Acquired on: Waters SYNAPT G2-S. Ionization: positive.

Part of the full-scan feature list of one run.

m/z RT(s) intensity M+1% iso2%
329.190 541 4.4e2 - -
605.533 541 4.3e2 - -
352.894 541 4.0e2 - -
265.251 541 3.6e2 - -
429.236 541 2.9e2 - -
368.871 541 2.1e2 - -
235.126 541 2.1e2 - -
363.247 545 1.4e3 - -
430.909 545 9.4e2 - -
166.083 545 7.4e2 - -
399.210 545 7.0e2 - -
343.220 545 6.2e2 - -
320.861 545 4.3e2 - -
339.154 545 3.4e2 - -
200.861 545 3.2e2 - -
218.918 545 3.0e2 - -
838.834 545 2.6e2 - -
222.907 545 1.9e2 - -
184.888 548 2.2e3 - -
171.148 548 1.8e3 - -
321.237 548 1.0e3 - -
307.223 548 5.2e2 - -
536.160 548 5.0e2 - -
224.028 548 4.3e2 - -
103.075 548 3.8e2 - -
845.699 548 3.2e2 - -
629.543 548 3.1e2 - -
251.100 548 3.0e2 - -
702.858 548 3.0e2 - -
180.111 548 2.7e2 - -
132.078 548 2.4e2 - -
120.080 548 1.7e2 - -
830.728 553 7.0e2 - -
220.110 553 6.2e2 - -
833.753 553 4.2e2 - -
207.096 553 3.7e2 - -
634.869 553 3.3e2 - -
420.881 553 3.2e2 - -
624.841 553 3.2e2 - -
308.204 553 3.1e2 - -
